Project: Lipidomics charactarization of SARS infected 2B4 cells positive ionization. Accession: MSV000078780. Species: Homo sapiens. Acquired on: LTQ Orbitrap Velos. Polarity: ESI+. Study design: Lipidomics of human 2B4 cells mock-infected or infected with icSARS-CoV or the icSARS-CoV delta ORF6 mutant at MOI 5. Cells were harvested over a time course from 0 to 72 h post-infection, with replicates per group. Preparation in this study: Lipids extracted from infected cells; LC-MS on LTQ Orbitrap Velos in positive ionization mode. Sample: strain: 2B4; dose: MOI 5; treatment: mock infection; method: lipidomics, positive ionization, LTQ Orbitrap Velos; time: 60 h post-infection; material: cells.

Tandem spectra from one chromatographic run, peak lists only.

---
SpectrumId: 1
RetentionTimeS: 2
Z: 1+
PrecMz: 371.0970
mz: [91.057, 149.044, 266.997, 268.977, 281.048, 285.007, 299.059, 339.036, 355.067]
height: [139, 43, 80, 89, 37, 1000, 50, 19, 419]

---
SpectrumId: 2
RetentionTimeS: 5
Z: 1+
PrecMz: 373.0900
mz: [91.057, 169.084, 187.095, 268.994, 270.974, 285.008, 286.008, 287.005, 301.056, 357.065]
height: [112, 71, 161, 75, 57, 279, 157, 1000, 57, 518]

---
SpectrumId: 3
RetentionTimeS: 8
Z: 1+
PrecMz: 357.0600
mz: [91.057, 93.053, 107.966, 268.993, 270.973, 285.008, 286.008, 287.004, 341.034, 357.064]
height: [137, 27, 97, 54, 55, 271, 211, 1000, 34, 828]

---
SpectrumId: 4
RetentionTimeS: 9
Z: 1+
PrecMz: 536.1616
mz: [149.044, 167.054, 221.083, 223.062, 281.049, 299.060, 341.015, 344.974, 359.026, 415.033]
height: [452, 136, 100, 87, 657, 1000, 88, 243, 156, 361]

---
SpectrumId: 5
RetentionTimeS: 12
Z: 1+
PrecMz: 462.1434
mz: [398.854, 402.042, 417.029, 418.236, 420.768, 429.169, 444.277, 445.083, 445.749, 453.119]
height: [45, 43, 31, 26, 95, 28, 195, 1000, 60, 59]

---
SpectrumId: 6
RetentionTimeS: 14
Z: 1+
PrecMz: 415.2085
mz: [91.050, 119.023, 126.937, 133.002, 247.093, 277.049, 279.056, 295.039, 326.984, 397.144]
height: [35, 1000, 80, 63, 35, 90, 50, 258, 25, 149]

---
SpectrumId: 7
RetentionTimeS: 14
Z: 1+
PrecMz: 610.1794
mz: [149.044, 221.083, 239.093, 281.049, 285.007, 299.059, 355.067, 400.981, 415.033, 418.991]
height: [145, 258, 139, 144, 354, 178, 1000, 102, 73, 61]

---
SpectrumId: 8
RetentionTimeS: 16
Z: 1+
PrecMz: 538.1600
mz: [149.044, 167.054, 281.049, 282.050, 283.046, 299.059, 300.060, 301.057, 346.972, 417.031]
height: [738, 217, 583, 257, 588, 881, 417, 1000, 317, 618]

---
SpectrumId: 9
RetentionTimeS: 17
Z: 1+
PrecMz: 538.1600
mz: [281.036, 282.040, 283.046, 433.245, 477.324, 505.117, 519.450, 520.354, 521.151, 522.023]
height: [84, 49, 112, 27, 19, 380, 60, 171, 1000, 29]

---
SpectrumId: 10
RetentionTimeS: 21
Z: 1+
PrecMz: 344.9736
mz: [212.937, 227.132, 241.198, 271.231, 301.120, 326.118, 327.115, 328.054, 328.935, 335.827]
height: [38, 35, 39, 35, 51, 115, 1000, 137, 112, 44]

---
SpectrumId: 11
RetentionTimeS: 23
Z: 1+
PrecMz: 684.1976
mz: [149.044, 221.082, 225.041, 239.093, 281.049, 285.008, 299.060, 341.015, 355.067, 359.026]
height: [502, 410, 420, 222, 210, 400, 170, 622, 334, 1000]

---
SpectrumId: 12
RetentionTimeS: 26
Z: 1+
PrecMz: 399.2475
mz: [199.031, 227.086, 255.146, 299.112, 353.196, 355.145, 371.232, 381.156, 382.122, 389.979]
height: [123, 170, 82, 1000, 78, 103, 80, 699, 168, 82]

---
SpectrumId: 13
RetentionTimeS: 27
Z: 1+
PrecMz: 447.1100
mz: [119.085, 133.085, 261.073, 343.011, 361.024, 403.202, 412.044, 428.240, 429.180, 437.101]
height: [718, 454, 553, 481, 1000, 696, 916, 597, 665, 462]

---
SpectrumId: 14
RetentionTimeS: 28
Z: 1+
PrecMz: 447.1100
mz: [387.138, 401.140, 402.229, 403.206, 411.253, 428.232, 429.205, 430.192, 431.073, 438.488]
height: [57, 77, 61, 208, 131, 239, 1000, 317, 664, 264]

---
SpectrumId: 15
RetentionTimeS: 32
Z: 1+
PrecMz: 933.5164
mz: [889.546, 897.627, 907.349, 912.707, 913.505, 915.495, 916.386, 918.513, 924.742, 933.507]
height: [315, 176, 151, 247, 177, 1000, 328, 160, 156, 840]

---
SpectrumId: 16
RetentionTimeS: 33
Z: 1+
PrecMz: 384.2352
mz: [324.112, 340.101, 348.172, 349.138, 356.148, 365.341, 366.169, 367.098, 374.815, 375.741]
height: [73, 99, 135, 123, 86, 143, 1000, 483, 116, 96]

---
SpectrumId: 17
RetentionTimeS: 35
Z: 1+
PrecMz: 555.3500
mz: [495.254, 509.275, 511.334, 519.386, 520.284, 527.249, 537.296, 538.340, 546.667, 547.338]
height: [72, 60, 127, 124, 51, 52, 919, 370, 1000, 304]

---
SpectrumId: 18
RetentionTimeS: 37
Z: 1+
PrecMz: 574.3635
mz: [512.081, 514.182, 521.407, 530.151, 538.293, 539.352, 556.281, 557.254, 565.189, 566.040]
height: [89, 89, 103, 334, 136, 435, 1000, 686, 434, 352]

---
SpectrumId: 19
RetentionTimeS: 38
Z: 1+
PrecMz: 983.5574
mz: [619.260, 806.153, 902.556, 940.368, 949.768, 961.964, 965.570, 966.564, 968.372, 970.328]
height: [123, 96, 317, 211, 211, 123, 1000, 208, 472, 94]

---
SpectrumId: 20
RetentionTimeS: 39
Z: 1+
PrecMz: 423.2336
mz: [95.085, 109.100, 133.100, 210.182, 225.194, 281.095, 335.173, 345.976, 387.040, 405.184]
height: [602, 468, 491, 504, 771, 423, 443, 1000, 781, 780]

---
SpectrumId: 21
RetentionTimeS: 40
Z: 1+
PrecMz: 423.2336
mz: [363.157, 377.403, 379.126, 381.086, 387.180, 388.201, 405.178, 406.269, 414.499, 415.193]
height: [70, 57, 65, 41, 120, 40, 1000, 365, 205, 60]

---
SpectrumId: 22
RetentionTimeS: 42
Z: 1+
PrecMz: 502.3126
mz: [361.218, 415.234, 442.314, 458.237, 459.268, 466.186, 484.237, 485.270, 492.887, 493.942]
height: [729, 196, 97, 139, 115, 122, 936, 1000, 135, 209]

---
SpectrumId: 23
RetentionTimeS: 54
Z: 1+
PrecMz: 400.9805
mz: [201.109, 227.143, 299.091, 300.152, 301.113, 337.214, 382.263, 383.196, 384.124, 385.967]
height: [116, 115, 137, 293, 117, 101, 193, 1000, 261, 138]

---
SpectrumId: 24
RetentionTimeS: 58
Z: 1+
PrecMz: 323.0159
mz: [98.983, 175.001, 223.034, 251.032, 255.747, 295.021, 304.022, 305.025, 323.016]
height: [21, 10, 5, 33, 5, 34, 117, 47, 1000]

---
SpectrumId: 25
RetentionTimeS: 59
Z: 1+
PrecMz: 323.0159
mz: [210.937, 249.230, 263.212, 279.050, 281.105, 287.320, 288.072, 305.230, 306.173, 314.273]
height: [246, 87, 142, 171, 98, 99, 79, 1000, 157, 90]

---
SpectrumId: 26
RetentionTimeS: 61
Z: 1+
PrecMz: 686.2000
mz: [343.004, 355.107, 357.020, 429.154, 430.117, 431.062, 668.320, 669.173, 674.402, 675.627]
height: [92, 96, 155, 270, 234, 609, 306, 129, 1000, 120]

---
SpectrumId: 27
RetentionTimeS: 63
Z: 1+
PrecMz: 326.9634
mz: [133.072, 174.982, 250.948, 251.871, 267.098, 271.254, 283.147, 308.196, 309.168, 310.207]
height: [41, 136, 1000, 30, 59, 40, 41, 56, 206, 31]

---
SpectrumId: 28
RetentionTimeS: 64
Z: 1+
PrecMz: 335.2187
mz: [149.022, 149.037, 178.852, 179.100, 272.719, 307.217, 317.210, 335.216]
height: [166, 31, 37, 34, 39, 33, 57, 1000]

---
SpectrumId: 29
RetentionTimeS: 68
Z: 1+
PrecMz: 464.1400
mz: [105.116, 123.055, 170.202, 233.293, 256.087, 270.844, 341.819, 345.250, 404.934, 445.989]
height: [419, 617, 389, 468, 370, 399, 441, 414, 1000, 470]

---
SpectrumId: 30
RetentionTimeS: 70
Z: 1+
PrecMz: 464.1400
mz: [399.998, 404.306, 428.392, 429.356, 442.379, 446.082, 447.107, 454.045, 455.689, 458.762]
height: [64, 92, 112, 80, 74, 1000, 917, 59, 118, 75]

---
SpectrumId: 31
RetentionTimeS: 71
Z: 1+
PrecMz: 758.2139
mz: [183.989, 280.994, 341.054, 354.966, 429.051, 503.057, 723.498, 739.643, 740.363, 741.296]
height: [235, 818, 119, 238, 483, 1000, 147, 228, 419, 203]

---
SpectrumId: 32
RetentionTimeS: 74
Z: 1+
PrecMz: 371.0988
mz: [91.057, 149.044, 266.997, 268.260, 268.977, 281.049, 285.008, 299.059, 339.037, 355.067]
height: [125, 26, 65, 20, 64, 26, 1000, 38, 23, 352]

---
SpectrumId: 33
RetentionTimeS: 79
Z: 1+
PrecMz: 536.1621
mz: [149.044, 167.054, 221.083, 281.049, 299.059, 341.015, 344.974, 359.026, 415.033, 520.914]
height: [449, 137, 112, 669, 1000, 91, 250, 139, 366, 93]

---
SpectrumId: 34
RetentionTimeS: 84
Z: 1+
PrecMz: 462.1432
mz: [345.421, 373.341, 402.260, 416.289, 417.204, 443.954, 445.079, 452.929, 454.046, 456.374]
height: [32, 30, 51, 25, 28, 386, 1000, 130, 26, 50]

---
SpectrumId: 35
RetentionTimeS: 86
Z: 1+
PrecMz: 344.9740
mz: [289.162, 301.137, 313.228, 315.120, 317.181, 326.297, 327.104, 328.131, 328.963, 335.941]
height: [30, 27, 29, 67, 34, 154, 1000, 77, 119, 41]

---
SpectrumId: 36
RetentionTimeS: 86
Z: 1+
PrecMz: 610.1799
mz: [149.044, 221.082, 239.093, 281.049, 285.007, 299.059, 344.974, 355.067, 400.981, 418.991]
height: [302, 510, 241, 264, 1000, 395, 143, 822, 208, 146]

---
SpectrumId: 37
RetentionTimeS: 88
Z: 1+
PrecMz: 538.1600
mz: [149.044, 281.049, 283.046, 299.059, 300.060, 301.056, 346.970, 417.031, 521.914, 522.912]
height: [818, 693, 748, 819, 373, 1000, 254, 670, 468, 352]

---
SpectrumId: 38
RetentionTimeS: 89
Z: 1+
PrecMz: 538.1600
mz: [281.060, 282.061, 282.962, 353.245, 433.199, 505.065, 519.534, 520.382, 521.118, 522.054]
height: [77, 35, 111, 34, 35, 364, 92, 261, 1000, 53]

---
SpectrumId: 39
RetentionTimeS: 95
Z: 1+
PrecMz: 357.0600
mz: [91.057, 108.044, 171.162, 268.993, 270.972, 285.007, 286.008, 287.004, 341.032, 357.064]
height: [124, 133, 22, 47, 50, 259, 185, 1000, 37, 926]

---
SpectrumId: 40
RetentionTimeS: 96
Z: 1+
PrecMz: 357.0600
mz: [245.122, 267.004, 268.121, 269.063, 283.181, 313.225, 321.214, 339.213, 340.119, 341.062]
height: [129, 252, 185, 740, 105, 108, 99, 1000, 214, 173]

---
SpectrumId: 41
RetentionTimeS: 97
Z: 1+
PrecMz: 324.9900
mz: [161.870, 165.087, 176.807, 252.035, 261.025, 269.130, 278.812, 296.023, 297.007, 313.003]
height: [183, 365, 201, 430, 226, 509, 397, 609, 1000, 558]

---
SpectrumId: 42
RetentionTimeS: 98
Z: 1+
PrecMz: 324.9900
mz: [237.133, 255.092, 269.084, 279.211, 281.129, 283.200, 289.212, 307.149, 308.114, 316.882]
height: [105, 208, 234, 186, 104, 155, 136, 1000, 196, 123]

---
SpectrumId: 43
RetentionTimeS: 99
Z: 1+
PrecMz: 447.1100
mz: [141.069, 289.241, 342.986, 403.208, 428.297, 429.172, 430.140, 431.101, 438.013, 439.053]
height: [33, 29, 40, 35, 51, 334, 85, 1000, 57, 38]

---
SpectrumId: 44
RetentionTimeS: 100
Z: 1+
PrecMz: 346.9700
mz: [108.044, 118.024, 239.077, 241.892, 254.045, 269.974, 271.957, 309.842, 311.043, 329.049]
height: [1000, 32, 51, 30, 45, 76, 32, 31, 60, 325]

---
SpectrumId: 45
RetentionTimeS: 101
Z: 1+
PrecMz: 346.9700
mz: [107.994, 287.166, 303.168, 304.361, 311.256, 319.174, 328.214, 329.071, 330.114, 331.047]
height: [171, 49, 63, 67, 71, 56, 89, 1000, 125, 49]

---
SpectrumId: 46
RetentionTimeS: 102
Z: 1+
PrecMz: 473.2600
mz: [413.161, 417.300, 429.328, 431.059, 437.233, 455.141, 456.038, 457.064, 464.100, 465.002]
height: [268, 290, 291, 250, 113, 1000, 467, 148, 318, 198]

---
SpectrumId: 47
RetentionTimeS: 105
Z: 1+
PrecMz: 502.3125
mz: [281.120, 361.223, 415.188, 458.188, 459.271, 466.208, 471.353, 484.183, 485.225, 493.114]
height: [128, 665, 134, 78, 152, 65, 86, 663, 1000, 200]

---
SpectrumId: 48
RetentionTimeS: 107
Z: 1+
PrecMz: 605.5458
mz: [265.276, 267.127, 341.308, 507.449, 508.263, 531.568, 587.386, 588.382, 597.221, 605.538]
height: [511, 106, 107, 112, 110, 155, 312, 477, 101, 1000]

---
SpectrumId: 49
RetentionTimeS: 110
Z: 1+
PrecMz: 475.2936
mz: [363.197, 415.213, 416.300, 419.201, 430.974, 431.968, 457.119, 458.104, 466.126, 466.788]
height: [114, 38, 118, 1000, 26, 24, 198, 85, 36, 45]

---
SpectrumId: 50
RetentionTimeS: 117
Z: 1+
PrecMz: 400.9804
mz: [299.233, 300.185, 329.003, 341.266, 357.199, 365.198, 382.303, 383.198, 384.180, 386.004]
height: [180, 384, 91, 93, 142, 147, 106, 1000, 131, 336]

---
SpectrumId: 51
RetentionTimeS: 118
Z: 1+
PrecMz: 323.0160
mz: [98.983, 175.001, 223.036, 251.032, 276.814, 295.021, 296.024, 304.022, 305.025, 323.016]
height: [11, 11, 32, 125, 14, 151, 15, 211, 83, 1000]

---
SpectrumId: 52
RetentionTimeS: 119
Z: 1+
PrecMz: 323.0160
mz: [165.137, 211.007, 225.022, 263.192, 277.316, 279.174, 288.154, 304.339, 305.153, 305.937]
height: [75, 80, 68, 96, 107, 64, 86, 152, 1000, 281]

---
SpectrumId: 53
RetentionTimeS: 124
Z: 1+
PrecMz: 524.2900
mz: [339.251, 419.273, 437.356, 480.238, 505.424, 506.268, 507.277, 508.230, 514.705, 515.698]
height: [495, 52, 61, 68, 50, 1000, 231, 53, 61, 79]

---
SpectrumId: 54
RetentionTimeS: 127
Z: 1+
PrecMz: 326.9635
mz: [98.984, 133.085, 153.069, 174.991, 233.034, 256.963, 280.810, 308.060, 311.937, 326.961]
height: [529, 25, 18, 133, 41, 26, 22, 28, 18, 1000]

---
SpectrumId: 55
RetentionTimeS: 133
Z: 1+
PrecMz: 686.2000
mz: [355.112, 357.156, 429.141, 430.107, 431.088, 642.418, 651.431, 668.169, 669.110, 674.678]
height: [92, 190, 469, 355, 1000, 86, 82, 238, 250, 126]

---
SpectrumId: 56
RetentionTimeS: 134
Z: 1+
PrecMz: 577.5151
mz: [265.256, 479.338, 533.293, 536.222, 559.323, 560.357, 561.251, 565.885, 568.760, 569.586]
height: [297, 191, 280, 186, 1000, 781, 712, 369, 802, 190]

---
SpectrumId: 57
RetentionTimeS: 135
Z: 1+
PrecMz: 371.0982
mz: [91.057, 133.084, 149.043, 266.996, 268.261, 268.976, 285.007, 299.057, 339.034, 355.066]
height: [111, 22, 27, 40, 26, 62, 1000, 52, 22, 339]

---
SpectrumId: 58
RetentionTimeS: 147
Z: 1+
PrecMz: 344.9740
mz: [213.025, 288.236, 301.220, 313.251, 315.036, 326.162, 327.079, 328.190, 328.932, 336.409]
height: [23, 32, 34, 29, 31, 61, 1000, 67, 200, 43]

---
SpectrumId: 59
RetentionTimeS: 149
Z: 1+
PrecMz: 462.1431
mz: [402.291, 417.356, 418.197, 426.117, 427.164, 443.226, 444.207, 445.097, 453.382, 455.837]
height: [23, 35, 76, 27, 67, 38, 319, 1000, 119, 22]

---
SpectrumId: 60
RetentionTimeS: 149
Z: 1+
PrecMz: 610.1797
mz: [149.044, 221.082, 239.092, 281.049, 285.007, 299.059, 344.972, 355.067, 400.981, 418.991]
height: [301, 433, 235, 226, 1000, 355, 164, 724, 216, 151]

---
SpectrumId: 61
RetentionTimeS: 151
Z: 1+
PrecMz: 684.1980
mz: [149.043, 221.082, 225.041, 239.093, 281.050, 285.007, 341.014, 355.066, 359.025, 429.084]
height: [199, 362, 270, 145, 120, 226, 549, 657, 1000, 268]

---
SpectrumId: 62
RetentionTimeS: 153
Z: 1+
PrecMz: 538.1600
mz: [149.044, 281.049, 283.046, 299.059, 300.060, 301.057, 346.971, 417.031, 521.913, 522.913]
height: [668, 600, 547, 907, 365, 1000, 320, 634, 473, 308]

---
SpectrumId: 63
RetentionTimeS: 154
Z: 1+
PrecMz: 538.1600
mz: [281.024, 282.108, 282.987, 353.282, 433.238, 505.117, 519.421, 520.155, 521.105, 521.961]
height: [73, 39, 95, 31, 34, 299, 42, 194, 1000, 55]

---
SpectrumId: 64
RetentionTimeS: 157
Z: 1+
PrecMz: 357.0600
mz: [91.057, 93.054, 108.044, 268.994, 270.972, 285.007, 286.008, 287.004, 322.032, 357.064]
height: [127, 27, 123, 42, 42, 269, 156, 1000, 34, 924]

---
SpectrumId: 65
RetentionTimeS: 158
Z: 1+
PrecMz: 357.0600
mz: [245.080, 267.118, 269.010, 297.129, 321.128, 327.069, 339.131, 340.134, 341.072, 348.228]
height: [153, 239, 748, 112, 126, 110, 1000, 734, 165, 136]

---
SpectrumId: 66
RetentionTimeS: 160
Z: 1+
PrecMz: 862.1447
mz: [676.589, 677.682, 759.335, 775.427, 827.106, 831.559, 843.449, 844.434, 845.141, 853.610]
height: [90, 101, 55, 90, 800, 59, 230, 335, 1000, 78]

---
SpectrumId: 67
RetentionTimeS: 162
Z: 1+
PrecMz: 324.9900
mz: [165.088, 252.033, 254.959, 269.130, 278.812, 296.024, 297.007, 301.826, 306.027, 313.003]
height: [236, 194, 293, 284, 1000, 451, 265, 284, 968, 216]

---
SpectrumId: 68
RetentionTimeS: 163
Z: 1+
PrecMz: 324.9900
mz: [212.232, 229.051, 265.285, 269.073, 281.091, 289.244, 290.191, 306.212, 307.118, 308.066]
height: [56, 58, 113, 169, 110, 88, 80, 135, 1000, 287]

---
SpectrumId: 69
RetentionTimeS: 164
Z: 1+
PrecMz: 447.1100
mz: [343.094, 401.090, 403.298, 416.228, 428.114, 429.077, 430.112, 431.071, 432.027, 447.111]
height: [46, 27, 48, 32, 145, 667, 134, 1000, 29, 79]

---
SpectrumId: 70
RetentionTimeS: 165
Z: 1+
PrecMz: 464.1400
mz: [123.054, 129.063, 134.154, 212.175, 227.739, 301.729, 347.388, 386.924, 404.935, 429.039]
height: [215, 185, 176, 225, 180, 196, 230, 261, 1000, 564]

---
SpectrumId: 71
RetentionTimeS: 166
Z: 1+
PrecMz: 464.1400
mz: [404.387, 405.406, 419.425, 420.265, 429.189, 442.219, 446.040, 447.169, 455.161, 455.976]
height: [59, 41, 39, 47, 64, 77, 474, 1000, 90, 60]

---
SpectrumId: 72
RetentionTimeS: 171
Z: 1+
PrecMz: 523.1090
mz: [93.057, 108.043, 184.072, 412.041, 430.061, 463.924, 482.934, 487.087, 504.086, 505.097]
height: [22, 1000, 117, 112, 24, 39, 25, 46, 62, 83]

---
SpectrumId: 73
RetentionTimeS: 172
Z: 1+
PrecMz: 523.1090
mz: [184.099, 425.200, 479.255, 487.006, 488.113, 505.044, 506.090, 507.052, 511.841, 514.105]
height: [34, 24, 38, 26, 20, 1000, 134, 15, 32, 35]

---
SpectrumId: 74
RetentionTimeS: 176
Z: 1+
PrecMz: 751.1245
mz: [652.830, 653.566, 663.443, 707.363, 716.175, 720.357, 732.752, 733.964, 734.612, 742.205]
height: [58, 80, 56, 77, 732, 59, 192, 1000, 52, 213]

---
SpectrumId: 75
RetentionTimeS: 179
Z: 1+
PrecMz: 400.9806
mz: [299.207, 300.178, 301.205, 326.997, 365.268, 382.385, 383.199, 384.107, 385.946, 392.392]
height: [151, 251, 127, 116, 127, 166, 1000, 253, 484, 198]

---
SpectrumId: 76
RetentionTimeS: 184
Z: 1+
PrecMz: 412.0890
mz: [368.108, 370.203, 380.268, 384.231, 389.972, 393.266, 394.226, 395.138, 403.024, 403.982]
height: [157, 134, 92, 135, 76, 160, 1000, 749, 377, 147]

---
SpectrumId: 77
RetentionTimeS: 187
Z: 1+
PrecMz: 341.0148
mz: [267.193, 281.244, 285.219, 297.159, 305.206, 322.040, 323.098, 324.170, 324.984, 325.972]
height: [85, 71, 177, 73, 82, 153, 1000, 141, 119, 229]

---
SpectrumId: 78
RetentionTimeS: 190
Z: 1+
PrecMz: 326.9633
mz: [133.022, 174.974, 250.948, 253.263, 267.078, 271.209, 283.147, 291.255, 308.102, 309.145]
height: [50, 76, 1000, 29, 50, 39, 33, 28, 80, 285]

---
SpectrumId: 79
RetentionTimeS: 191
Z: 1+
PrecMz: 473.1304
mz: [413.059, 417.227, 429.278, 431.078, 431.758, 450.850, 455.170, 456.196, 463.864, 464.812]
height: [1000, 34, 30, 945, 36, 29, 232, 98, 76, 30]

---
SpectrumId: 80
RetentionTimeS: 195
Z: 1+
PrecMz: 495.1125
mz: [434.957, 449.192, 451.304, 453.095, 460.351, 476.464, 477.267, 478.194, 485.820, 486.732]
height: [194, 107, 167, 503, 126, 312, 1000, 246, 327, 191]

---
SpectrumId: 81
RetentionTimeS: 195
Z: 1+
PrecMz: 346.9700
mz: [108.044, 109.046, 119.128, 239.080, 254.040, 269.975, 311.036, 321.127, 329.049, 329.243]
height: [1000, 53, 32, 84, 64, 63, 67, 27, 376, 28]

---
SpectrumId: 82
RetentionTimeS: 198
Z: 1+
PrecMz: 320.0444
mz: [209.053, 247.906, 249.255, 257.270, 285.100, 292.260, 301.319, 302.160, 303.032, 304.697]
height: [32, 42, 43, 37, 121, 26, 42, 283, 1000, 28]

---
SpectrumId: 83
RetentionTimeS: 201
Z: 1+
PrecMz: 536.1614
mz: [149.044, 167.054, 221.082, 223.062, 281.049, 299.059, 341.015, 344.973, 359.025, 415.033]
height: [442, 131, 105, 92, 651, 1000, 81, 253, 135, 334]

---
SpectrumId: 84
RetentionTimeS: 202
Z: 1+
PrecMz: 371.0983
mz: [91.057, 128.952, 149.043, 266.997, 268.262, 268.976, 281.049, 285.007, 299.059, 355.066]
height: [171, 118, 50, 86, 30, 102, 68, 1000, 95, 98]

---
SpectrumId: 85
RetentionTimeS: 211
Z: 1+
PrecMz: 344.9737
mz: [213.098, 245.114, 283.256, 309.198, 313.268, 315.071, 326.185, 327.074, 328.122, 328.936]
height: [14, 16, 21, 33, 27, 42, 120, 1000, 99, 244]

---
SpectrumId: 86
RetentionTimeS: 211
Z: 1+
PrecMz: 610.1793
mz: [149.043, 221.082, 239.093, 281.049, 285.007, 299.059, 355.066, 400.981, 415.033, 418.991]
height: [148, 260, 129, 128, 339, 199, 1000, 108, 66, 74]

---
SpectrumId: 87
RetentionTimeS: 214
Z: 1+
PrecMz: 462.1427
mz: [345.373, 403.073, 427.167, 429.103, 443.486, 444.169, 445.101, 445.717, 453.114, 453.796]
height: [16, 20, 23, 27, 19, 177, 1000, 41, 66, 33]

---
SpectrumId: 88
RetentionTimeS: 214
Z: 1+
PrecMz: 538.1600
mz: [149.044, 281.049, 282.049, 283.046, 299.059, 300.060, 301.056, 346.971, 417.031, 521.914]
height: [762, 567, 271, 677, 1000, 422, 956, 332, 665, 323]

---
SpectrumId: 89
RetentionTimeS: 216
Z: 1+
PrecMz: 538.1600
mz: [281.014, 281.994, 282.974, 433.214, 505.045, 520.176, 521.105, 522.067, 523.022, 529.151]
height: [65, 45, 90, 13, 365, 125, 1000, 19, 11, 12]

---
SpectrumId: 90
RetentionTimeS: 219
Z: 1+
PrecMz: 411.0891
mz: [274.914, 349.110, 369.123, 383.353, 392.318, 393.247, 394.249, 401.784, 402.743, 404.818]
height: [857, 102, 636, 142, 140, 1000, 528, 220, 179, 148]

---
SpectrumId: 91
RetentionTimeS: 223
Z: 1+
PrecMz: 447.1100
mz: [91.056, 128.952, 149.044, 151.040, 225.042, 326.982, 340.882, 343.012, 361.023, 395.683]
height: [145, 1000, 355, 92, 64, 138, 158, 235, 417, 66]

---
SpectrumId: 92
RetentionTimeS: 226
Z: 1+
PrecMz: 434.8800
mz: [99.104, 208.955, 210.923, 281.351, 320.889, 322.889, 324.889, 416.260, 417.208, 425.857]
height: [16, 33, 72, 24, 327, 1000, 332, 21, 60, 34]

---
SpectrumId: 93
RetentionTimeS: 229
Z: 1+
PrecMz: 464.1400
mz: [327.958, 328.921, 378.885, 379.982, 420.044, 431.125, 446.129, 447.144, 455.182, 455.923]
height: [69, 71, 115, 66, 111, 53, 724, 1000, 85, 145]

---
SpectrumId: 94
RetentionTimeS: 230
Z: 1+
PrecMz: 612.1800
mz: [149.044, 221.082, 239.093, 285.007, 286.007, 287.004, 301.057, 355.067, 356.068, 357.065]
height: [179, 276, 143, 331, 147, 265, 179, 672, 387, 1000]

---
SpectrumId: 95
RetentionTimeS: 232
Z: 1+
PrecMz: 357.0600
mz: [91.057, 108.044, 128.953, 268.994, 270.973, 285.008, 286.008, 287.005, 341.033, 357.065]
height: [168, 48, 42, 59, 70, 276, 142, 1000, 38, 901]

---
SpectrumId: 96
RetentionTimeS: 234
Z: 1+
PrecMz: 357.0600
mz: [245.193, 267.091, 268.062, 268.987, 287.048, 339.095, 340.192, 341.071, 347.967, 348.713]
height: [112, 163, 127, 996, 141, 1000, 284, 141, 224, 101]

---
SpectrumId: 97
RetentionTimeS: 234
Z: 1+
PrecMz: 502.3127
mz: [121.027, 146.881, 164.920, 167.022, 241.130, 328.841, 343.716, 356.665, 485.120]
height: [564, 209, 292, 189, 217, 208, 249, 209, 1000]

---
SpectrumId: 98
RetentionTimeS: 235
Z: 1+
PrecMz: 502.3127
mz: [281.003, 361.234, 366.903, 459.309, 466.279, 484.249, 485.284, 493.711, 496.041, 502.306]
height: [197, 309, 191, 334, 166, 1000, 893, 256, 207, 251]

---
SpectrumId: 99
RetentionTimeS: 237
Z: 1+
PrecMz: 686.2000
mz: [341.052, 342.994, 355.086, 356.160, 357.175, 429.071, 430.118, 431.080, 668.394, 669.276]
height: [62, 179, 118, 75, 103, 572, 346, 1000, 108, 73]

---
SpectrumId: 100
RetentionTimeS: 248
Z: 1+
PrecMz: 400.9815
mz: [299.200, 300.212, 341.082, 365.302, 371.205, 382.431, 383.335, 384.241, 386.032, 392.751]
height: [184, 453, 305, 190, 508, 163, 1000, 317, 373, 883]
